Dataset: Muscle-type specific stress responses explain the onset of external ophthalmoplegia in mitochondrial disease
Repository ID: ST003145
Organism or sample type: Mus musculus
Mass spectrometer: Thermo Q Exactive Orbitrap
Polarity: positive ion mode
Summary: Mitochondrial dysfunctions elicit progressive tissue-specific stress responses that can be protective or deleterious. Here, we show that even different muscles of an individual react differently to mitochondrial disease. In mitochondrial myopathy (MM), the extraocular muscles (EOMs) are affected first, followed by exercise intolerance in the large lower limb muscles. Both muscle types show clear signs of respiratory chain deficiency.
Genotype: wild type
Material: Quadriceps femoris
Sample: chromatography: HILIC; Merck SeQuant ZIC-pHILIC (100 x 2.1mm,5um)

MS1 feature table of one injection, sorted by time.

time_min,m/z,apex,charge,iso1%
20.23,104.071,1.4e6,-,-
20.23,123.055,1.1e6,-,-
20.23,123.040,1.1e6,-,-
20.23,90.055,5.6e5,-,-
20.23,136.022,4.5e5,-,-
20.23,139.018,4.0e5,-,-
20.23,141.051,2.7e5,-,-
20.29,61.040,1.4e6,-,-
20.29,83.060,6.8e5,-,-
20.29,97.991,2.3e5,-,-
20.31,137.046,2.6e5,-,-
20.39,139.123,4.7e5,-,-
20.51,139.123,5.1e5,-,-
20.57,114.066,2.7e6,-,-
20.59,149.024,6.7e5,1,8
20.59,158.154,5.9e5,1,9
20.59,279.159,5.7e5,1,17
20.59,327.008,4.0e5,1,11
20.59,115.123,2.7e5,-,-
20.59,203.223,2.3e5,-,-
20.59,177.055,2.0e5,-,-
20.59,111.092,1.9e5,-,-
20.59,223.097,1.5e5,-,-
20.59,223.064,1.3e5,-,-
20.61,142.948,2.1e5,-,-
20.61,371.316,2.1e5,-,-
20.61,391.284,2.0e5,1,27
20.61,419.316,1.4e5,-,-
20.67,516.426,1.5e5,1,32
20.69,164.930,1.9e5,-,-
20.71,228.232,1.8e5,1,20
20.71,256.264,1.5e5,1,16
20.71,544.458,1.5e5,1,36
20.71,237.196,1.3e5,-,-
20.73,113.107,3.0e5,-,-
20.77,83.060,2.0e6,-,-
20.79,144.982,4.1e5,-,-
20.83,82.053,7.4e5,-,-
20.87,83.060,2.5e6,-,-
20.93,82.053,7.7e5,-,-
21.07,82.053,8.7e5,-,-
21.13,123.055,1.2e6,-,-
21.13,202.180,1.1e6,1,11
21.15,198.128,1.4e5,-,-
21.19,81.045,5.8e5,-,-
21.23,227.064,2.2e5,1,14
21.35,114.066,2.4e6,-,-
21.37,82.053,1.2e6,-,-
21.51,64.016,4.9e5,-,-
21.59,104.071,1.0e6,-,-
21.61,82.053,1.5e6,-,-
21.61,81.045,7.1e5,-,-
21.67,59.061,2.3e6,-,-
21.71,139.988,1.6e5,-,-
21.73,59.061,2.2e6,-,-
21.73,193.002,1.8e5,-,-
21.83,114.066,2.2e6,-,-
21.87,59.061,1.9e6,-,-
21.87,82.053,1.6e6,-,-
21.93,114.066,2.3e6,-,-
21.99,104.071,1.1e6,-,-
22.01,82.053,1.8e6,-,-
22.07,82.053,1.6e6,-,-
22.24,104.071,8.8e5,-,-
22.26,114.066,2.2e6,-,-
22.34,128.954,8.0e5,-,-
22.40,59.061,1.5e6,-,-
22.48,114.066,2.2e6,-,-
22.48,82.053,1.7e6,-,-
22.54,114.066,2.4e6,-,-
22.54,82.053,1.8e6,-,-
22.54,104.071,9.3e5,-,-
22.60,74.096,2.5e6,-,-
22.68,59.061,1.4e6,-,-
22.74,82.053,1.6e6,-,-
22.80,114.066,2.2e6,-,-
22.82,82.053,1.9e6,-,-
22.82,59.061,1.4e6,-,-
22.82,104.071,9.5e5,-,-
22.82,81.045,7.9e5,-,-
22.86,114.066,2.1e6,-,-
23.02,64.016,9.3e5,-,-
23.08,82.053,1.6e6,-,-
23.24,114.066,1.8e6,-,-
23.24,82.053,1.6e6,1,5
23.36,74.096,2.5e6,-,-
23.36,64.016,1.1e6,-,-
23.40,128.954,1.5e6,-,-
23.40,62.982,8.5e5,-,-
23.46,104.071,8.8e5,-,-
23.48,128.954,1.6e6,-,-
23.54,74.096,2.6e6,-,-
23.58,64.016,1.2e6,-,-
23.68,114.066,1.9e6,-,-
23.68,104.071,9.1e5,-,-
23.76,128.954,2.2e6,-,-
23.88,114.066,1.8e6,-,-
23.88,104.071,8.4e5,-,-
23.90,64.016,1.2e6,-,-
23.90,62.982,1.1e6,-,-
